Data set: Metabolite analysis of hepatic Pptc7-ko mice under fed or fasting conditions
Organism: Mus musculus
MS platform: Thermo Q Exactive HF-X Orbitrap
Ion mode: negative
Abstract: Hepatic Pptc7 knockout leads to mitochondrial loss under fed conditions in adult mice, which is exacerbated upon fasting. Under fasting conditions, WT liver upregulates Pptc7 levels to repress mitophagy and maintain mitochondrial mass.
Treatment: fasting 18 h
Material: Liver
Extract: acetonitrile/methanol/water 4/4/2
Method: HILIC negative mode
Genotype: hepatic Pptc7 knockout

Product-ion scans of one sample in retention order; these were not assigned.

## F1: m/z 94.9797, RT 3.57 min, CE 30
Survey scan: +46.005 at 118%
76.9691	999
79.9564	75
94.9798	623

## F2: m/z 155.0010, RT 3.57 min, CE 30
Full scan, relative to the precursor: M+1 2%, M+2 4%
59.0128	999
136.9360	34

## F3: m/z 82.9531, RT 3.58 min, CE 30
66.9582	36
82.9531	999

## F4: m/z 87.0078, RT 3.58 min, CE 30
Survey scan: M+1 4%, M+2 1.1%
58.0317	29
59.0128	54
74.9674	30
87.0078	999

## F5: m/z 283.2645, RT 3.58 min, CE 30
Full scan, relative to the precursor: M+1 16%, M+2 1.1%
283.1107	13
283.2646	999

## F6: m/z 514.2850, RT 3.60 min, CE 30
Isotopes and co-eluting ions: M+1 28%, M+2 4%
513.5250	6
514.2849	999

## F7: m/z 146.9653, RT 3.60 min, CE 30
57.9745	36
61.9873	999

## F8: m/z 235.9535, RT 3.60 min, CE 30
59.0128	137
61.9873	999
151.0254	151
217.9095	106

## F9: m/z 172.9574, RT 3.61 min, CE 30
154.9468	999
172.9575	135

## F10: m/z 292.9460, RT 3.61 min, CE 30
232.9248	143
274.8813	999

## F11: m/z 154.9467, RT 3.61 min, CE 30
59.0128	999
136.9361	32
154.9467	423

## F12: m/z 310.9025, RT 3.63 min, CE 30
274.8812	999
292.8918	572

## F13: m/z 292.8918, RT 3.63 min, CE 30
232.9247	131
274.8812	999
292.8918	249

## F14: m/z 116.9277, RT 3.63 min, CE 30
59.0128	16
71.0493	23
73.0285	14
99.9249	93
116.9278	999

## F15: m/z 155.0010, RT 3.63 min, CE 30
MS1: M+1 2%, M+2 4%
59.0128	999
136.9360	36

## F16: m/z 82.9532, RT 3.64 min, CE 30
66.9583	35
82.9533	999

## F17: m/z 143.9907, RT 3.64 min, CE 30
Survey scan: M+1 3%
61.9874	999
102.9282	42
115.9568	32

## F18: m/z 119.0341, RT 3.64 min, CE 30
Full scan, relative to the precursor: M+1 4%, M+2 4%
61.9873	82
79.9564	999
80.9559	47
81.9522	105
92.9751	53
93.0336	67
94.0289	63

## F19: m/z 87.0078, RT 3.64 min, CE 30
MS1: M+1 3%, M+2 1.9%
56.9927	23
59.0128	66
73.9153	26
87.0078	999

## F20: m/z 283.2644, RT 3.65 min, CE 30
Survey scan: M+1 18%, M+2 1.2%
283.1106	15
283.2644	999

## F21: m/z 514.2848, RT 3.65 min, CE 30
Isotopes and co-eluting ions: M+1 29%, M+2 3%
513.5247	6
514.2850	999

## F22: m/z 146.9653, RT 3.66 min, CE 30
61.9873	999

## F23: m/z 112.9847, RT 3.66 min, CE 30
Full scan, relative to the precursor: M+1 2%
68.9948	999
112.9847	77

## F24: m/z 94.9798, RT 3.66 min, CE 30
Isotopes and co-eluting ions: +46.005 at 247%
76.9691	999
79.9564	68
94.9798	651

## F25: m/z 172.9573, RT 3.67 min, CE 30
154.9467	999
172.9574	136

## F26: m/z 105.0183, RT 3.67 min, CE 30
57.0335	999
59.0378	529
59.0404	269
85.8784	217
87.1136	166
105.0185	362

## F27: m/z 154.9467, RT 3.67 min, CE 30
59.0128	999
136.9360	35
154.9467	417

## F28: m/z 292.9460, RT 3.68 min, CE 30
232.9246	151
274.8811	999

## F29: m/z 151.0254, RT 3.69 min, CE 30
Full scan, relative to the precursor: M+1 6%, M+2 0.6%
108.0195	140
151.0255	999

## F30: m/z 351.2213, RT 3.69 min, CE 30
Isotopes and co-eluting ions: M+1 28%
137.0348	79
255.2332	999
269.2126	40
269.2482	44
273.1951	352
274.8809	54
290.8413	38
292.8915	46
308.8523	41
332.8450	88
351.2178	365

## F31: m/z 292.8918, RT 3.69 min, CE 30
232.9246	130
274.8812	999
292.8918	239

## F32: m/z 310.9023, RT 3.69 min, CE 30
274.8811	999
292.8917	544

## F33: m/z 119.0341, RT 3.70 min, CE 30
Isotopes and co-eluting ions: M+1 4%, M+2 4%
61.9872	92
79.9564	999
80.9559	74
81.9522	62
93.0336	66

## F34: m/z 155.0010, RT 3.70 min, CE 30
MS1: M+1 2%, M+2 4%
59.0128	999
136.9360	35

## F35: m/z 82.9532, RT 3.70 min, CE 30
66.9582	35
82.9532	999

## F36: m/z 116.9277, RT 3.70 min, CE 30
59.0128	15
71.0492	25
73.0285	16
99.9249	102
116.9277	999

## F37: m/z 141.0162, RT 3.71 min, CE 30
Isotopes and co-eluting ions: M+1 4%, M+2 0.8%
59.0128	999
96.9592	584
141.0201	200

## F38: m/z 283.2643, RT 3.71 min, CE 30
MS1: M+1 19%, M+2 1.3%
282.9533	6
283.1109	15
283.2646	999

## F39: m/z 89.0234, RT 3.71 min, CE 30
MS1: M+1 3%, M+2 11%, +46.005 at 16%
71.0128	23
87.0079	21
89.0235	999

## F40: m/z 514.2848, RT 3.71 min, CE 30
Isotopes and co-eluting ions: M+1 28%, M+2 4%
513.5313	8
514.2850	999

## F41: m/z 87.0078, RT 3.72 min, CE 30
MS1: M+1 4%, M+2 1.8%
59.0128	53
81.9814	26
87.0078	999

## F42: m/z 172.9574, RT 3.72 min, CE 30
154.9466	999
172.9573	142

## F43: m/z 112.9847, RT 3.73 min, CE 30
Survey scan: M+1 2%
68.9947	999
112.9846	94

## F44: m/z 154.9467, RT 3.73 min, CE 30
59.0128	999
154.9467	372

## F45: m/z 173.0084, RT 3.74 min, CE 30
154.9467	999

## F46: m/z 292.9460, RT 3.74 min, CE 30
232.9247	132
274.8812	999

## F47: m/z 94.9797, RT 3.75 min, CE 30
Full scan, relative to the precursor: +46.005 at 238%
76.9691	999
79.9564	75
94.9798	659

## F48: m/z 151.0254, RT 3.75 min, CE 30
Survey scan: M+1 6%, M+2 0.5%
108.0195	138
151.0255	999

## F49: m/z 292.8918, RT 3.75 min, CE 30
232.9246	142
274.8811	999
292.8916	242

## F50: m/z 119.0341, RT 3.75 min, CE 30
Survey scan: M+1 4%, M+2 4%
61.9873	49
76.9692	74
77.9416	45
79.9564	999
80.9558	76
81.9521	119
93.0336	63
110.0293	51

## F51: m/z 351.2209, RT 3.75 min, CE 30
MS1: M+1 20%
137.0349	75
255.2332	999
269.2124	44
269.2488	45
273.1952	424
274.8819	48
292.8919	47
332.8450	70
351.2179	300

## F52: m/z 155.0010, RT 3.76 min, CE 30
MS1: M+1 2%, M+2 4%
59.0128	999

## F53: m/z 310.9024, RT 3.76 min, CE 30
274.8812	999
292.8918	558

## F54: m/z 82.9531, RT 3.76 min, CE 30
66.9582	38
82.9532	999

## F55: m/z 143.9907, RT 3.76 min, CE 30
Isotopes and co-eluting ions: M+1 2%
61.9873	999
62.8900	36
96.9981	40

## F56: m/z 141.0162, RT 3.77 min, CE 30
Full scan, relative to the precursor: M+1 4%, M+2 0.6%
59.0128	999
96.9593	520
141.0201	156

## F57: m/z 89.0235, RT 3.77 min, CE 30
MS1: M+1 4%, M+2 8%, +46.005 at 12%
62.0026	7
71.0128	23
71.0870	7
87.0078	26
89.0235	999

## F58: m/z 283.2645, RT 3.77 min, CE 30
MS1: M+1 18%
283.1108	18
283.2644	999

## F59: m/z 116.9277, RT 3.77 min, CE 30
59.0128	13
71.0492	21
73.0285	18
99.9249	98
116.9277	999

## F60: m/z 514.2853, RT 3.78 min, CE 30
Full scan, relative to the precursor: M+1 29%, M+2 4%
227.0051	6
514.2849	999

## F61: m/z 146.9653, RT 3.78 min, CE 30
57.9746	34
61.9874	999

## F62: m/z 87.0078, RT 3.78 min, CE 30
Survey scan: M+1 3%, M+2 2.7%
59.0128	50
62.9605	25
66.0006	26
87.0078	999

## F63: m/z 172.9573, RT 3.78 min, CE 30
154.9467	999
172.9574	141

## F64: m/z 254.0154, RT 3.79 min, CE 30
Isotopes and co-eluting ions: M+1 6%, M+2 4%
61.9874	999
172.0973	84

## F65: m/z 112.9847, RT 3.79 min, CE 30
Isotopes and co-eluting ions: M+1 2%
68.9947	999
112.9847	89

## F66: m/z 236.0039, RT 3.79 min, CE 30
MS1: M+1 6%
59.0128	66
61.9873	505
151.0255	999
217.9095	39

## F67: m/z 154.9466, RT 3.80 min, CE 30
59.0128	999
154.9467	325

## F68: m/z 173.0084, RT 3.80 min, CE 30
154.9467	999

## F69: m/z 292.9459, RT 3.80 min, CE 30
232.9247	142
274.8813	999

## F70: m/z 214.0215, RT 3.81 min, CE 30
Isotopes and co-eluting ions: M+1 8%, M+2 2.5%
61.9873	999
74.0238	65
151.0255	669

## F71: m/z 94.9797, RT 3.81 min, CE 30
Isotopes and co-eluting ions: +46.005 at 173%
76.9690	999
79.9564	71
94.9798	612

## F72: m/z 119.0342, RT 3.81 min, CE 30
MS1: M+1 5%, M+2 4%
65.9975	50
79.9564	999
80.9558	82
81.9521	103
82.0525	42
85.8778	48

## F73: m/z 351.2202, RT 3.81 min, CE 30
137.0350	96
255.2331	999
269.2122	52
269.2481	37
273.1952	505
274.8817	59
292.8914	53
307.1821	39
332.8448	102
351.2175	316

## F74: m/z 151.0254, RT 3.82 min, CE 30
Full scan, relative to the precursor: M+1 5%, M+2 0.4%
108.0194	134
151.0255	999

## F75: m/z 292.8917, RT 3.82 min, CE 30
232.9247	136
274.8813	999
292.8919	249

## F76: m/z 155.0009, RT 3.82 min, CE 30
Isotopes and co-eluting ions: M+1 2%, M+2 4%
59.0128	999

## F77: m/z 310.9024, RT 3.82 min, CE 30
274.8812	999
292.8918	572

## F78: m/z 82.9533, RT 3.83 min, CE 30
66.9582	36
82.9532	999

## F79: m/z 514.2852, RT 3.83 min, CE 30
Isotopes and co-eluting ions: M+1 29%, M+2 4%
513.5242	6
514.2847	999

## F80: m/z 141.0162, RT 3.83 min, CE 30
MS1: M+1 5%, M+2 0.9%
59.0128	999
96.9592	225
141.0199	222

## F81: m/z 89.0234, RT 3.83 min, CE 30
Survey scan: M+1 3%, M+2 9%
60.0040	6
62.0025	7
71.0128	26
87.0078	19
89.0235	999

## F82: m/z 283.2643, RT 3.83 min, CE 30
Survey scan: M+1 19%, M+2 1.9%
283.1105	15
283.2643	999

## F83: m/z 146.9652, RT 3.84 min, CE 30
61.9874	999

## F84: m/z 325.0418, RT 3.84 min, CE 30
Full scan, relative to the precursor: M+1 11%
151.0255	999

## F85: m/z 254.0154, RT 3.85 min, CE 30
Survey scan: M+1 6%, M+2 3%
61.9874	999
172.0973	61

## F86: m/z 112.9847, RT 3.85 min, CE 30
68.9947	999
112.9845	87

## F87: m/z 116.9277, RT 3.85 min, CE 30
59.0128	13
71.0493	20
73.0285	20
99.9249	99
116.9278	999

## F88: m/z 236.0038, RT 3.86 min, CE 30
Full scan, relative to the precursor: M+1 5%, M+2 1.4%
59.0128	48
61.9873	389
151.0255	999
217.9093	30

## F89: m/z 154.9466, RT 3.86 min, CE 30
59.0128	999
154.9468	283

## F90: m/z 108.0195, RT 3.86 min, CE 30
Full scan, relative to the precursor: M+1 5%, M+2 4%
65.9975	6
108.0195	999

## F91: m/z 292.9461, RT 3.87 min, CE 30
232.9247	147
274.8812	999
